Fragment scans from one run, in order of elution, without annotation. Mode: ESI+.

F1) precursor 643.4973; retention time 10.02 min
111.0940 53
124.0884 61
125.0893 53
133.0671 54
165.1160 62
237.1707 56
277.2256 50
283.2651 100
295.1960 60
311.2948 65
330.2194 52
335.1334 52
361.2595 51
363.2463 50
466.5288 50
507.4000 59
524.2609 56
583.4055 84
583.4374 77
628.5580 51
641.4415 66
641.4983 86

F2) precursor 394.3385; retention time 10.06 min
97.1003 12
106.0681 14
118.0680 14
126.0542 14
128.0623 14
134.0973 100
135.0999 20
149.1330 11
150.0303 14
150.1059 12
184.0792 11
211.1433 13
246.0187 12
254.1464 14
255.1332 15
282.2207 14
322.2547 14
323.2600 30
324.2643 21
331.0297 11
336.1902 10
376.3341 10

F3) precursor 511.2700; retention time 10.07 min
98.0725 18
142.9382 100
172.0807 22
254.2881 30
258.8753 19
287.1590 16
294.3191 18
329.1677 17
354.3169 38
403.7864 19
404.7832 24
405.7896 17
425.8336 19
445.7483 19
454.4972 21
467.3951 18
468.8298 19
469.3280 30
470.3451 17
471.3148 25
508.5430 45
509.5463 38

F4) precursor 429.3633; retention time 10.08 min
107.0852 10
119.0877 9
121.1063 12
137.0981 11
149.0952 14
160.0055 10
161.0913 13
163.1127 28
165.0919 100
173.0895 11
176.0829 10
177.0898 47
179.1123 18
186.1056 10
191.1064 19
201.1294 27
205.1224 24
219.1345 20
233.1555 16
247.1706 13
261.1804 10
324.3242 10

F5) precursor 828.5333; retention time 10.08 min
135.0839 14
146.9864 34
184.0739 100
186.0812 14
208.0000 15
305.8813 16
305.9863 28
308.0620 13
338.2858 18
338.8053 10
358.8451 11
385.2381 11
433.2972 14
468.5152 20
525.3590 13
645.4838 27
725.5665 11
769.4149 11
769.4702 29
770.4788 27
810.4666 12
828.5410 32

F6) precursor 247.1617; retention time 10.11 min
107.0612 33
108.0533 8
121.0770 19
124.0870 100
125.0885 17
127.0181 9
134.0714 10
135.0870 9
136.0748 11
148.0875 45
149.0892 11
161.0989 10
163.1166 10
164.1212 11
165.1131 17
172.0891 8
177.1335 13
185.0665 9
186.9621 12
189.1196 8
190.1099 8
233.0975 10

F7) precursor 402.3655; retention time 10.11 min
106.0701 8
107.0908 7
116.0693 9
125.0049 10
132.0807 23
133.0776 17
149.8720 7
150.0906 100
151.0996 13
153.0555 8
162.9515 9
172.1355 12
184.0768 8
199.9274 7
210.0410 7
215.0382 7
217.0460 9
237.0790 8
249.0780 11
271.1450 7
284.2752 8
290.1010 7

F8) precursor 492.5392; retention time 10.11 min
99.0793 98
100.0773 71
134.9961 57
149.0285 63
159.0011 76
183.0946 89
210.0899 100
216.1330 63
232.1484 81
261.2190 69
268.3040 84
268.3301 72
302.2892 67
308.2016 87
315.1906 66
356.8329 95
377.1713 58
403.2352 71
451.8430 60
458.8351 97
489.5240 67
490.4525 94

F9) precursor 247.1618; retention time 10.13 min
98.0626 7
107.0598 8
124.0877 100
125.0882 6
126.0966 7
135.0938 7
137.1113 8
145.1055 6
146.0724 6
148.0399 8
148.0876 34
149.0892 9
163.0974 13
164.0862 6
164.8403 5
170.0736 5
185.1234 7
188.0796 5
189.1205 8
207.1320 6
214.0946 7
218.1077 6

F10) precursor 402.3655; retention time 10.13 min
99.0912 12
106.0634 11
121.0660 11
132.0823 13
133.0889 16
135.1140 12
150.0449 15
150.0919 100
151.0947 20
152.0903 10
191.1229 11
206.8631 10
214.0568 11
234.9682 12
254.0924 11
295.1382 11
302.2202 10
304.2664 10
315.0388 13
322.3150 11
376.1873 12
385.2576 10

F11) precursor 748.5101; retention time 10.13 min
91.0227 17
109.1079 15
137.1369 15
145.1103 16
164.0077 17
180.0457 14
184.0736 23
189.1625 14
269.2219 19
295.2338 15
301.1385 27
304.2768 18
305.2140 14
361.2722 100
362.2786 31
388.2629 26
480.5385 17
547.4667 15
569.5173 16
607.5067 15
746.8351 27
746.8762 16

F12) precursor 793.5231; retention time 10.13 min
149.1329 15
175.0859 18
184.0767 95
185.0730 17
186.0823 13
238.1517 15
285.2214 15
335.1773 15
345.1553 15
347.3011 14
431.3707 14
481.5547 14
605.2548 15
650.5102 16
650.5616 15
722.5491 50
722.9799 17
723.5606 37
724.5574 36
725.5565 100
726.5576 28
756.4955 14

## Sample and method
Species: Homo sapiens
MS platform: maXis
Study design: Longitudinal sputum samples from a single cystic fibrosis patient over about four years, covering four pulmonary exacerbation events. The study asks whether lipids and other metabolites track exacerbation, treatment and stable states in this individual.
Run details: extract: ethyl acetate then methanol; method: maXis qTOF, positive mode; material: sputum; clinical group: cystic fibrosis
Dataset: 4y longitudinal
MassIVE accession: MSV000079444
